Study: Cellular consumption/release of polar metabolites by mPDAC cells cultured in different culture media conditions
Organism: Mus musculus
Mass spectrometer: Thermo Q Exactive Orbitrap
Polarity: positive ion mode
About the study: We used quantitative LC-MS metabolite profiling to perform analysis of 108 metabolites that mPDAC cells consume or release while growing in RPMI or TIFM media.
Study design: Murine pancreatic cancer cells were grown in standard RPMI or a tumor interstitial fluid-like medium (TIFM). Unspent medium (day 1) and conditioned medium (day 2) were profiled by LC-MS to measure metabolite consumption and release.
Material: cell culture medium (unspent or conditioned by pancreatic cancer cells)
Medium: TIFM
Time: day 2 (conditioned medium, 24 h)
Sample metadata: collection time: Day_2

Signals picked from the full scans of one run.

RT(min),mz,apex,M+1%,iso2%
4.38,191.092,5.2e4,-,-
4.38,312.131,5.0e4,-,-
4.38,180.102,4.9e4,-,-
4.38,215.095,4.3e4,-,-
4.38,196.081,3.9e4,-,-
4.40,219.080,2.7e5,12,-
4.40,216.160,8.7e4,-,-
4.40,319.052,7.2e4,-,-
4.40,212.086,7.1e4,-,-
4.40,330.203,4.5e4,-,-
4.40,213.095,4.4e4,-,-
4.40,169.123,4.1e4,-,-
4.40,260.129,3.9e4,-,-
4.42,156.088,1.6e5,-,-
4.42,212.088,7.1e4,-,-
4.42,240.171,6.1e4,-,-
4.42,200.092,4.1e4,-,-
4.44,237.137,1.2e5,-,-
4.44,74.060,4.6e4,-,-
4.44,155.082,4.0e4,-,-
4.44,413.267,3.8e4,-,-
4.46,207.025,1.9e5,-,-
4.46,159.498,5.9e4,-,-
4.46,232.130,5.1e4,-,-
4.48,219.135,2.0e5,-,-
4.48,283.140,1.6e5,-,-
4.48,281.124,7.1e4,-,-
4.48,145.067,5.4e4,-,-
4.50,206.082,2.3e5,-,-
4.50,328.131,1.5e5,-,-
4.50,281.202,1.2e5,-,-
4.50,130.066,9.6e4,-,-
4.50,494.212,7.4e4,-,-
4.50,281.116,7.0e4,-,-
4.52,181.109,7.2e5,-,-
4.52,387.097,2.2e5,-,-
4.52,268.105,1.8e5,-,-
4.52,323.176,1.2e5,-,-
4.52,205.074,9.1e4,-,-
4.52,70.780,8.8e4,-,-
4.52,402.127,7.7e4,-,-
4.52,465.075,6.3e4,-,-
4.52,388.343,5.7e4,-,-
4.52,277.135,4.3e4,-,-
4.54,282.127,6.5e5,-,-
4.54,278.138,5.1e5,-,-
4.54,177.124,9.9e4,-,-
4.54,145.061,5.6e4,-,-
4.56,283.137,1.3e5,-,-
4.56,148.118,8.7e4,-,-
4.56,183.116,6.5e4,-,-
4.56,378.072,5.5e4,-,-
4.56,265.148,5.2e4,-,-
4.56,198.135,4.8e4,-,-
4.56,243.135,4.5e4,-,-
4.56,188.092,4.2e4,-,-
4.58,74.097,8.7e5,-,-
4.58,386.102,6.6e4,-,-
4.58,156.102,5.1e4,-,-
4.60,246.134,9.5e4,-,-
4.60,174.113,8.1e4,-,-
4.60,147.081,7.1e4,-,-
4.62,268.151,4.6e4,-,-
4.62,210.113,3.9e4,-,-
4.62,638.011,3.9e4,-,-
4.64,264.145,3.5e5,-,-
4.64,178.108,1.6e5,-,-
4.64,229.098,5.4e4,-,-
4.64,251.078,3.9e4,-,-
4.66,257.114,4.3e4,-,-
4.68,282.166,1.3e5,-,-
4.70,185.105,4.0e4,-,-
4.72,74.097,8.7e5,-,-
4.72,250.140,1.1e5,-,-
4.74,166.090,3.5e5,-,-
4.74,258.109,2.0e5,-,-
4.74,177.117,4.4e4,-,-
4.76,268.143,1.1e5,-,-
4.76,141.072,1.0e5,-,-
4.76,141.071,5.2e4,-,-
4.78,196.119,7.9e4,-,-
4.80,112.051,4.5e4,-,-
4.82,324.126,1.9e5,-,-
4.82,141.085,1.5e5,-,-
4.82,327.125,1.2e5,-,-
4.82,326.127,7.4e4,-,-
4.82,119.100,5.8e4,-,-
4.84,136.062,8.7e5,5,-
4.84,142.076,3.0e5,-,-
4.84,146.082,2.3e5,-,-
4.84,162.105,1.2e5,-,-
4.84,137.069,9.1e4,-,-
4.84,221.093,8.5e4,-,-
4.84,178.054,5.9e4,-,-
4.84,70.065,4.8e4,-,-
4.84,424.017,4.6e4,-,-
4.86,140.076,6.5e5,-,-
4.86,180.066,5.5e5,9,-
4.86,182.106,1.2e5,-,-
4.86,164.121,9.6e4,-,-
